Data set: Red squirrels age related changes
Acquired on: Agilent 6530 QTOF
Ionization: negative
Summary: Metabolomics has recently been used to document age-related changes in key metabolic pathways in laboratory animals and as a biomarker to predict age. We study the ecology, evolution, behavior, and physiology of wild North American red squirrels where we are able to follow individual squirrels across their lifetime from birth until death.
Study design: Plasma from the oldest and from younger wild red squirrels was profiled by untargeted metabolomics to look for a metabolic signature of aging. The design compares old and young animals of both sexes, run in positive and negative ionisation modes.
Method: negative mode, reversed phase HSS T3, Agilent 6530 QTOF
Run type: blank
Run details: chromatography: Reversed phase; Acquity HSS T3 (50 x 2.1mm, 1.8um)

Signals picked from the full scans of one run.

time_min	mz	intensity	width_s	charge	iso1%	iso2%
22.35	610.325	1.8e3	4	-	-	-
22.35	421.298	1.6e3	5	-	-	-
22.36	503.306	6.1e3	4	1	24	-
22.36	371.281	5.7e3	3	1	24	-
22.36	342.266	4.7e3	3	-	-	-
22.36	997.626	4.0e3	3	1	52	-
22.36	319.194	2.6e3	5	-	-	-
22.36	976.679	1.8e3	3	1	52	37
22.36	958.671	1.6e3	6	1	71	-
22.36	676.305	5.1e3	4	1	41	-
22.36	598.292	4.8e3	4	-	-	-
22.36	658.336	4.6e3	4	1	40	-
22.36	806.502	4.4e3	5	1	45	22
22.36	600.290	2.1e3	4	1	32	-
22.36	491.360	1.9e3	7	-	-	-
22.36	599.303	1.6e3	5	-	-	-
22.36	637.397	1.5e3	4	-	-	-
22.36	746.532	1.4e3	3	-	-	-
22.36	583.471	1.4e3	6	-	-	-
22.36	738.279	1.3e3	3	-	-	-
22.36	648.314	1.3e3	4	-	-	-
22.37	345.248	2.7e3	2	-	-	-
22.37	670.390	2.7e3	4	-	-	-
22.37	407.280	2.7e3	4	-	-	-
22.37	460.287	2.1e3	5	-	-	-
22.37	960.686	1.9e3	4	1	58	-
22.37	744.297	1.6e3	4	1	37	-
22.37	666.278	1.5e3	5	-	-	-
22.37	525.366	1.3e3	6	-	-	-
22.38	389.269	6.5e3	10	1	28	-
22.38	564.330	3.5e3	6	1	46	-
22.38	551.389	3.0e3	4	-	-	-
22.38	134.893	2.8e3	4	-	-	-
22.38	305.179	1.9e3	9	-	-	-
22.38	609.468	1.9e3	4	-	-	-
22.38	549.375	1.6e3	12	-	-	-
22.38	163.897	1.6e3	5	-	-	-
22.38	134.864	1.6e3	14	-	-	-
22.38	119.908	1.5e3	8	-	-	-
22.39	457.351	4.8e3	3	1	29	-
22.39	505.352	4.2e3	9	-	-	-
22.39	369.243	3.5e3	2	1	22	-
22.39	319.262	3.3e3	2	-	-	-
22.39	487.336	3.0e3	8	-	-	-
22.39	383.258	3.0e3	4	-	-	-
22.39	174.955	2.5e3	5	-	-	-
22.39	604.319	2.4e3	2	-	-	-
22.39	313.270	2.4e3	4	1	26	-
22.39	485.332	2.3e3	2	1	46	-
22.39	325.269	2.0e3	5	-	-	-
22.39	379.157	1.9e3	5	-	-	-
22.39	523.363	1.5e3	11	-	-	-
22.39	326.188	1.3e3	5	-	-	-
22.39	682.334	1.2e3	2	-	-	-
22.40	466.362	6.4e3	4	-	-	-
22.40	464.344	5.1e3	17	-	-	-
22.40	321.244	3.9e3	3	1	22	20
22.40	382.263	2.7e3	3	-	-	-
22.40	536.402	2.6e3	8	-	-	-
22.40	239.201	2.2e3	9	-	-	-
22.40	439.340	1.8e3	7	-	-	-
22.40	584.352	1.6e3	9	-	-	-
22.40	459.311	1.6e3	5	-	-	-
22.40	529.351	1.4e3	3	-	-	-
22.40	492.371	1.4e3	4	-	-	-
22.41	409.298	4.2e3	7	-	-	-
22.41	986.702	2.8e3	7	1	57	-
22.41	337.239	2.1e3	3	-	-	-
22.41	343.235	1.9e3	3	-	-	-
22.41	770.309	1.6e3	6	-	-	-
22.41	341.270	6.2e3	3	1	27	-
22.41	984.687	2.6e3	6	1	64	-
22.41	431.312	2.1e3	5	1	29	-
22.41	714.275	1.9e3	4	1	40	46
22.41	910.612	1.5e3	7	1	55	-
22.42	437.326	4.5e3	8	-	-	-
22.42	527.387	3.0e3	4	-	-	-
22.42	696.305	2.6e3	5	-	-	-
22.43	652.294	7.8e3	6	1	43	13
22.43	638.278	5.4e3	7	1	43	-
22.44	400.213	7.9e3	3	1	28	-
22.44	421.202	1.8e3	3	-	-	-
22.45	546.285	7.1e3	2	-	-	-
22.45	542.299	4.1e3	7	-	-	-
22.45	353.267	3.4e3	7	-	-	-
22.45	351.253	2.7e3	3	-	-	-
22.45	714.281	1.4e3	5	-	-	-
22.46	702.322	5.8e3	6	1	32	-
22.46	379.275	4.6e3	26	1	26	-
22.46	832.517	5.7e3	8	1	52	-
22.46	624.307	4.9e3	7	-	-	-
22.46	447.311	3.6e3	6	1	34	-
22.46	626.300	2.4e3	7	-	-	-
22.46	692.296	1.7e3	8	1	37	-
22.47	792.574	6.7e3	3	1	44	18
22.47	603.500	2.5e3	4	1	54	-
22.47	307.205	2.4e3	3	-	-	-
22.47	912.628	2.2e3	5	1	58	-
22.47	818.586	2.2e3	2	-	-	-
22.47	988.701	1.8e3	5	1	58	51
22.47	549.378	1.3e3	5	-	-	-
22.48	354.151	7.3e3	3	1	38	-
22.49	816.539	3.4e3	3	1	58	-
22.49	884.532	2.0e3	3	-	-	-
22.49	651.385	1.6e3	3	-	-	-
22.49	584.348	1.5e3	3	-	-	-
22.50	559.476	8.9e3	4	1	41	-
22.50	582.359	8.6e3	3	-	-	-
22.50	285.162	6.0e3	3	-	-	-
22.50	325.186	5.9e3	14	-	-	-
22.50	706.539	5.8e3	2	-	-	-
22.50	363.178	5.1e3	3	-	-	-
22.50	592.331	4.6e3	2	-	-	-
22.50	739.539	4.4e3	2	1	56	50
22.50	348.099	4.0e3	3	1	29	-
22.50	636.379	3.5e3	3	-	-	-
22.50	957.636	3.2e3	4	1	62	27
22.50	347.110	3.0e3	3	-	-	-
22.50	368.269	3.0e3	2	-	-	-
22.50	579.391	2.7e3	3	-	-	-
22.50	344.281	2.5e3	3	-	-	-
22.50	774.527	2.3e3	2	1	54	-
22.50	414.137	2.3e3	4	-	-	-
22.50	329.183	2.2e3	4	-	-	-
22.50	342.151	1.9e3	3	-	-	-
22.50	403.283	1.9e3	8	-	-	-
22.50	778.528	1.8e3	3	-	-	-
22.50	790.508	1.8e3	4	1	67	-
22.50	287.158	1.7e3	3	-	-	-
22.50	431.174	1.6e3	3	-	-	-
22.50	580.382	1.6e3	3	-	-	-
22.50	543.308	1.6e3	7	-	-	-
22.50	365.106	1.5e3	4	-	-	-
22.50	807.529	1.3e3	3	-	-	-
22.50	355.072	1.2e3	3	-	-	-
22.51	441.357	6.7e3	3	1	25	-
22.51	457.353	6.7e3	4	-	-	-
22.51	313.169	5.7e3	5	-	-	-
22.51	449.326	4.2e3	10	1	36	-
22.51	356.132	4.0e3	4	-	-	-
22.51	606.334	3.1e3	3	-	-	-
22.51	438.302	2.6e3	2	-	-	-
22.51	607.350	2.2e3	5	-	-	-
22.51	597.336	1.5e3	5	-	-	-
22.51	798.557	1.5e3	3	-	-	-
22.51	503.338	1.3e3	7	-	-	-
22.51	528.313	6.4e3	2	-	-	-
22.51	736.550	4.7e3	3	1	54	-
22.51	945.639	3.1e3	3	-	-	-
22.51	653.404	2.9e3	3	-	-	-
22.51	640.300	2.4e3	3	-	-	-
22.51	215.165	1.9e3	2	-	-	-
22.51	804.533	1.5e3	3	-	-	-
22.52	622.335	7.1e3	3	1	38	-
22.52	546.317	6.8e3	4	1	34	-
22.52	399.275	6.3e3	2	-	-	-
22.52	820.518	3.1e3	4	1	58	-
22.53	810.563	3.4e3	2	-	-	-
22.53	519.374	2.5e3	2	-	-	-
22.53	612.313	2.4e3	2	-	-	-
22.53	341.269	1.9e3	2	-	-	-
22.53	822.561	1.8e3	2	-	-	-
22.53	888.564	1.6e3	13	-	-	-
22.54	786.562	4.3e3	3	1	47	-
22.54	437.189	1.7e3	3	-	-	-
22.54	513.359	1.4e3	4	-	-	-
22.55	601.423	7.6e3	3	1	45	23
22.55	662.363	7.2e3	3	1	55	-
22.55	782.569	6.1e3	3	1	44	-
22.55	401.143	5.7e3	3	1	34	-
22.55	633.489	4.3e3	3	1	59	24
22.55	359.176	3.9e3	3	-	-	-
22.55	420.117	3.6e3	3	-	-	-
22.55	531.367	3.1e3	4	-	-	-
22.55	913.589	2.8e3	3	-	-	-
22.55	136.891	2.3e3	12	-	-	-
22.55	792.520	2.3e3	3	1	64	-
22.55	647.501	2.3e3	3	-	-	-
22.55	681.373	2.1e3	3	-	-	-
22.55	132.942	2.0e3	13	-	-	-
22.55	361.177	1.8e3	3	-	-	-
22.55	664.383	1.6e3	4	-	-	-
22.55	405.090	1.5e3	3	-	-	-
22.55	938.615	1.5e3	3	-	-	-
22.55	872.624	1.4e3	2	-	-	-
22.55	275.171	1.3e3	4	-	-	-
22.55	598.293	1.2e3	3	-	-	-
22.56	335.176	7.6e3	4	1	19	-
22.56	413.192	5.3e3	3	1	32	-
22.56	131.945	5.3e3	14	-	-	-
22.56	594.347	5.2e3	2	-	-	-
22.56	682.391	4.6e3	4	1	64	-
22.56	582.335	4.5e3	3	1	33	-
22.56	450.172	4.5e3	5	-	-	-
22.56	315.192	4.5e3	2	-	-	-
22.56	323.223	4.2e3	2	-	-	-
22.56	439.335	4.1e3	5	1	24	-
22.56	889.585	4.0e3	3	1	61	54
22.56	459.311	4.0e3	6	-	-	-
22.56	824.580	3.7e3	2	-	-	-
